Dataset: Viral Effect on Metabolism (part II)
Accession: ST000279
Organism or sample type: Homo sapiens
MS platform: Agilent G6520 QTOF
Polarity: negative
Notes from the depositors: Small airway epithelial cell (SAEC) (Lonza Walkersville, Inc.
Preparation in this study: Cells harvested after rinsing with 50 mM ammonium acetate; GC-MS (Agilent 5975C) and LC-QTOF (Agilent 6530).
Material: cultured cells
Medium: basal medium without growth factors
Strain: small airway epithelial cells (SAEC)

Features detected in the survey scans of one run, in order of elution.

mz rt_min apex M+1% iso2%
430.975 13.13 9.3e2 - -
235.110 13.13 8.1e2 - -
176.982 13.13 7.8e2 - -
609.354 13.14 1.5e3 39 -
557.325 13.14 7.5e2 - -
217.101 13.16 8.2e2 - -
257.049 13.16 7.7e2 - -
662.367 13.18 7.7e2 - -
684.080 13.19 1.4e3 51 -
261.127 13.19 1.3e3 - -
195.036 13.19 9.1e2 - -
406.249 13.19 7.9e2 - -
495.275 13.19 7.5e2 - -
517.278 13.21 1.0e3 - -
444.248 13.21 8.4e2 - -
490.291 13.21 7.6e2 - -
448.272 13.23 1.2e3 - -
180.993 13.23 1.2e3 - -
488.288 13.23 1.0e3 - -
621.354 13.23 9.0e2 - -
511.296 13.23 8.5e2 - -
462.279 13.23 8.1e2 - -
352.855 13.23 7.8e2 - -
280.983 13.24 1.3e3 - -
220.065 13.26 1.5e3 - -
637.348 13.26 9.3e2 42 -
431.176 13.26 7.7e2 - -
253.217 13.28 1.4e3 - -
337.233 13.28 1.2e3 - -
621.350 13.28 8.1e2 - -
472.254 13.29 1.3e3 - -
450.305 13.29 8.5e2 - -
351.093 13.31 1.0e3 - -
499.284 13.31 8.7e2 - -
444.970 13.31 7.4e2 - -
488.281 13.33 1.2e3 - -
489.288 13.34 1.6e3 - -
334.141 13.34 1.0e3 - -
502.254 13.34 8.8e2 - -
241.217 13.36 1.4e3 - -
280.985 13.36 1.2e3 - -
957.971 13.36 1.0e3 - -
253.215 13.36 9.7e2 - -
592.330 13.36 9.4e2 - -
420.250 13.36 8.2e2 - -
446.262 13.38 8.0e2 - -
277.054 13.38 7.5e2 - -
513.288 13.39 1.2e3 - -
471.260 13.39 1.1e3 - -
530.298 13.43 8.9e2 - -
117.000 13.43 7.6e2 - -
330.983 13.44 1.3e3 - -
499.276 13.44 8.0e2 - -
304.169 13.48 1.3e3 - -
474.279 13.48 9.0e2 - -
503.271 13.48 8.8e2 - -
409.278 13.48 8.1e2 - -
533.253 13.49 7.7e2 - -
316.061 13.49 7.7e2 - -
460.300 13.51 9.3e2 - -
625.393 13.51 8.7e2 - -
488.279 13.53 1.1e3 - -
271.081 13.53 9.2e2 - -
592.325 13.53 8.1e2 - -
312.990 13.53 7.8e2 - -
365.231 13.54 1.4e3 - -
565.323 13.54 8.7e2 - -
276.049 13.54 8.4e2 - -
665.334 13.54 7.9e2 59 -
352.036 13.54 7.7e2 - -
210.916 13.56 9.9e2 - -
446.263 13.56 9.1e2 - -
431.273 13.56 8.6e2 - -
515.294 13.58 1.6e3 54 -
414.253 13.58 1.5e3 - -
448.267 13.58 1.4e3 - -
517.284 13.58 1.2e3 - -
351.098 13.58 8.8e2 - -
415.278 13.58 8.1e2 - -
254.024 13.58 8.1e2 - -
286.047 13.58 7.4e2 - -
489.277 13.59 1.6e3 - -
253.219 13.59 1.1e3 - -
475.297 13.61 1.4e3 - -
610.349 13.61 9.1e2 - -
501.260 13.61 8.6e2 - -
513.286 13.63 1.3e3 - -
663.346 13.63 1.1e3 - -
195.033 13.63 7.7e2 - -
565.316 13.63 7.5e2 - -
271.024 13.66 1.1e3 - -
624.405 13.68 8.9e2 - -
605.994 13.68 8.1e2 - -
444.243 13.68 7.7e2 - -
196.995 13.71 1.6e3 - -
608.383 13.71 1.2e3 - -
472.258 13.73 1.1e3 - -
391.247 13.74 1.4e3 - -
591.335 13.74 1.4e3 - -
130.995 13.74 9.7e2 - -
